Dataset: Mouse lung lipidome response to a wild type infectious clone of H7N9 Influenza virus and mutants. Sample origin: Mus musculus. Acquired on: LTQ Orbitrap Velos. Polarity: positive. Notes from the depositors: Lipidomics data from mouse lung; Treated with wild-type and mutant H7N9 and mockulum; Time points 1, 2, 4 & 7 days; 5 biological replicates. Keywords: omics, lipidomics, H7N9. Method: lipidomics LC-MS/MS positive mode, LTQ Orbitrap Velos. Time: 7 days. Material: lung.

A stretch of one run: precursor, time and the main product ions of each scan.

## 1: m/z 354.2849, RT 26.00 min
Ion m/z: 103.0753; 175.0438; 267.0011; 309.2918; 337.2750
Abund: 9999; 7621; 2138; 510; 3305

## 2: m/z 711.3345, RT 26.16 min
Ion m/z: 247.2133; 325.2088; 369.2213; 458.5309; 463.3647; 470.3975; 481.5382; 493.5733; 507.3527; 577.6350; 579.4659; 581.3743; 593.5087; 606.3990; 613.5780; 614.9448; 624.4540; 633.6370; 651.5197; 652.9606; 654.2612; 666.7450; 675.2834; 676.6820; 692.6595; 693.6290; 694.5525; 695.2209
Abund: 2376; 3345; 1908; 2006; 2207; 1753; 1999; 2527; 1827; 1759; 2952; 2053; 2041; 1721; 9999; 2357; 4265; 2084; 3050; 5955; 2636; 4072; 3897; 3643; 2099; 9670; 2236; 2501

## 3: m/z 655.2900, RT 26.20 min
Ion m/z: 329.0970; 330.1003; 331.0936; 410.0664; 411.0626; 542.1603; 543.1580; 598.2228; 599.2219; 655.2842
Abund: 549; 642; 839; 537; 954; 1806; 5551; 1581; 9999; 4553

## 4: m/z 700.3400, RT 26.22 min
Ion m/z: 184.0733; 542.1582; 543.1577; 598.2227; 599.2209; 655.2831
Abund: 1060; 1158; 3120; 2118; 9999; 9247

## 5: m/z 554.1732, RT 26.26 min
Ion m/z: 199.0934; 311.3159; 369.2803; 406.3459; 411.4355; 431.2117; 451.3747; 455.1414; 466.3697; 473.4711; 490.5717; 491.5056; 494.4544; 495.4461; 496.5859; 508.5415; 509.5164; 518.6008; 519.4812; 535.4700; 536.4307; 537.3767
Abund: 4409; 9999; 481; 406; 416; 527; 441; 606; 465; 1345; 735; 4013; 1200; 582; 437; 1449; 3520; 442; 481; 1361; 2746; 2030

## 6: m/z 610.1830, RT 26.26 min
Ion m/z: 149.0447; 167.0552; 221.0840; 225.0429; 239.0945; 266.9986; 281.0511; 285.0094; 299.0616; 326.9651; 344.9754; 355.0696; 400.9846; 415.0361; 418.9950
Abund: 4323; 906; 5908; 640; 2539; 1687; 3340; 9999; 4184; 426; 1640; 9506; 2832; 850; 1701

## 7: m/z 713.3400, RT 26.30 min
Ion m/z: 253.1268; 309.2446; 356.1098; 457.4811; 489.2809; 495.9688; 515.4274; 557.5728; 563.1841; 572.4376; 593.9323; 615.6417; 621.5737; 626.4370; 631.4443; 632.6143; 637.3969; 649.4686; 653.4585; 654.5286; 655.5110; 667.3146; 668.5708; 678.5294; 679.5111; 681.4358; 694.9551; 695.6781
Abund: 843; 1130; 1352; 1022; 1146; 1465; 1731; 1236; 1420; 1765; 925; 1255; 832; 1584; 1102; 2617; 931; 1241; 4626; 1843; 3340; 1376; 6684; 1371; 869; 1136; 2580; 9999

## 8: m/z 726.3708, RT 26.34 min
Ion m/z: 309.1312; 369.1639; 385.3893; 516.4084; 541.3910; 585.5695; 594.5195; 628.5969; 638.5226; 652.3074; 653.3280; 663.5424; 666.2175; 667.5404; 681.4954; 683.6587; 708.5911; 709.5458
Abund: 437; 3078; 537; 773; 530; 516; 448; 2734; 453; 620; 9999; 619; 1027; 1755; 426; 451; 3027; 795

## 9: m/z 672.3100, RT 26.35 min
Ion m/z: 531.4964; 577.2006; 637.2832; 654.4637; 655.3573
Abund: 1231; 402; 522; 1221; 9999

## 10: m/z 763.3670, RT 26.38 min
Ion m/z: 184.0266; 577.6268; 578.5554; 703.4615; 718.5089; 745.6580; 746.6486
Abund: 1734; 1247; 9999; 691; 605; 1471; 422

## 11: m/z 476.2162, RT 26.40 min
Ion m/z: 346.2743; 355.0639; 371.0899; 395.3247; 413.2600; 418.3289; 420.2929; 431.3235; 458.3203; 459.3682
Abund: 501; 1457; 9999; 477; 1104; 441; 488; 795; 2026; 1714

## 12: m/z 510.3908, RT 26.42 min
Ion m/z: 167.9891; 184.0477; 240.0078; 308.1619; 325.3157; 352.2845; 380.3312; 405.2024; 423.4172; 424.9393; 429.3183; 431.3347; 436.2916; 446.4208; 447.3788; 448.1549; 449.3575; 450.2800; 451.3733; 452.3201; 464.2216; 465.3350; 466.1919; 474.3145; 475.4829; 491.4416; 492.3923; 493.4805
Abund: 423; 1134; 481; 709; 732; 482; 450; 441; 427; 419; 750; 469; 655; 1192; 5849; 430; 5341; 1409; 442; 1222; 729; 9999; 729; 635; 1355; 564; 6269; 4375

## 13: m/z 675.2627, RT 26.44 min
Ion m/z: 407.1324; 408.1494; 657.5562; 675.2659
Abund: 9999; 1938; 640; 9804

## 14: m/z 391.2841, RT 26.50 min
Ion m/z: 113.1040; 148.9556; 167.0608; 260.2918; 261.0430; 279.0916; 373.3251
Abund: 3039; 9003; 2119; 452; 1728; 9999; 685

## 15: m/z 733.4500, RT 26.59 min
Ion m/z: 183.9928; 184.9889; 575.4109; 592.5524; 648.4136; 670.5051; 675.3502; 689.6625; 715.5444; 716.4398
Abund: 9999; 1002; 407; 745; 477; 576; 404; 450; 1709; 1378

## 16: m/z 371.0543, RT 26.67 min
Ion m/z: 128.9466; 146.9711; 194.9748; 241.0925; 259.0894; 268.8422; 294.9957; 311.1064; 325.2672; 326.1876; 328.9890; 352.2766; 353.1273; 354.1625; 355.0488
Abund: 1127; 679; 1870; 982; 3271; 521; 957; 923; 444; 426; 9999; 604; 2289; 436; 8715

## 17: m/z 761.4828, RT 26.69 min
Ion m/z: 124.9997; 135.0803; 151.0751; 184.0731; 185.0768; 191.1428; 207.1375
Abund: 508; 589; 731; 9999; 1094; 2597; 514

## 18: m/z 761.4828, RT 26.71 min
Ion m/z: 184.0098; 207.1242; 506.1381; 548.1764; 576.6954; 642.3116; 660.3256; 698.5083; 716.4427; 743.5005
Abund: 1506; 545; 579; 1102; 587; 404; 918; 6684; 9999; 915

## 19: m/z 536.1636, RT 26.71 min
Ion m/z: 104.1071; 147.0657; 149.0449; 167.0554; 221.0844; 223.0634; 225.0431; 239.0947; 281.0512; 299.0619; 326.9655; 341.0181; 344.9761; 359.0286; 415.0367
Abund: 964; 546; 6327; 1051; 1460; 1017; 425; 670; 8974; 9999; 687; 1190; 2428; 1572; 4685

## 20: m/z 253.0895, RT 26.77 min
Ion m/z: 111.0595; 137.0508; 151.0399; 153.0866; 169.0105; 179.1799; 183.1348; 193.0083; 195.0113; 207.1772; 210.9700; 217.1532; 235.2028; 236.1281
Abund: 420; 533; 600; 432; 510; 587; 412; 1664; 5795; 1177; 6850; 1511; 9999; 401

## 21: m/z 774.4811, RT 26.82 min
Ion m/z: 183.9742; 311.3462; 339.3219; 390.3771; 411.2681; 445.4370; 507.3963; 535.3635; 589.6064; 615.5350; 627.3579; 631.5585; 633.7299; 674.4944; 687.2175; 692.1791; 693.3624; 694.7891; 711.5033; 714.4215; 716.5607; 729.5192; 730.4945; 738.4716; 742.4723; 755.6818; 756.6108; 757.5529
Abund: 1922; 798; 1660; 933; 712; 613; 610; 623; 5903; 703; 840; 986; 1859; 1344; 724; 748; 574; 805; 569; 1437; 680; 1632; 629; 2313; 976; 749; 9999; 1714

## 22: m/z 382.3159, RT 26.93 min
Ion m/z: 103.0753; 323.2966
Abund: 9999; 590

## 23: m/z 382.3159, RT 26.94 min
Ion m/z: 103.0210; 175.1512; 322.1467; 337.1541; 347.2851; 364.2478; 365.2079
Abund: 9999; 6240; 627; 3222; 505; 3449; 961

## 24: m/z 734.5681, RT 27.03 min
Ion m/z: 184.0153; 185.0343; 550.6389; 637.5982; 717.6445; 718.6565
Abund: 9999; 1730; 721; 421; 972; 496

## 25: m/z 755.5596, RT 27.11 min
Ion m/z: 397.2974; 437.4420; 449.2998; 453.4329; 461.3039; 465.3212; 493.3992; 507.4475; 537.4234; 572.6100; 614.6041; 618.2418; 643.4138; 657.6239; 658.9216; 661.5210; 667.5715; 672.9677; 679.6449; 693.5936; 695.5735; 696.5481; 697.5883; 709.5626; 719.8016; 724.6858; 737.5012; 738.6290
Abund: 1427; 1104; 1366; 1511; 1002; 1564; 938; 944; 1400; 995; 1891; 992; 1524; 1280; 969; 1563; 1304; 1055; 3336; 1124; 3457; 9999; 4476; 1267; 2418; 1651; 7173; 2786

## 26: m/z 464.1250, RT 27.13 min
Ion m/z: 112.9785; 123.1147; 334.3027; 337.3666; 338.2605; 339.2746; 401.3651; 404.4017; 418.3963; 419.2783; 427.4392; 428.3969; 445.4077; 446.4009; 447.1295
Abund: 516; 436; 742; 436; 1396; 867; 1360; 1040; 412; 4926; 405; 970; 3576; 8798; 9999

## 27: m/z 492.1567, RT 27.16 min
Ion m/z: 141.1490; 432.4221; 446.5214; 447.3507; 474.3987
Abund: 437; 438; 609; 9999; 3034

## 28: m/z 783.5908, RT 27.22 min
Ion m/z: 126.0219; 184.0731; 185.0774; 319.2401; 337.2520; 355.2636; 462.2662; 480.2766
Abund: 3280; 9999; 915; 471; 1524; 1235; 2039; 1337

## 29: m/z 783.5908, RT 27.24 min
Ion m/z: 184.0396; 462.2587; 480.2884; 498.3872; 724.6058
Abund: 428; 2215; 9999; 4775; 412

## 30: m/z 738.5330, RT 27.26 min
Ion m/z: 378.4389; 460.4121; 466.8223; 494.2274; 532.3369; 533.4980; 551.6630; 553.5592; 597.8533; 603.6561; 633.6993; 634.7675; 640.7348; 641.3771; 644.4045; 649.5244; 651.5837; 657.6343; 662.7289; 675.6646; 679.4956; 680.5310; 682.5004; 693.7183; 703.6467; 711.0344; 720.5046; 721.5840
Abund: 1022; 853; 1093; 738; 978; 933; 1106; 1609; 1197; 1106; 1760; 1103; 2356; 765; 898; 1069; 1416; 2021; 815; 5629; 1055; 1125; 1102; 1311; 1485; 848; 9999; 2430
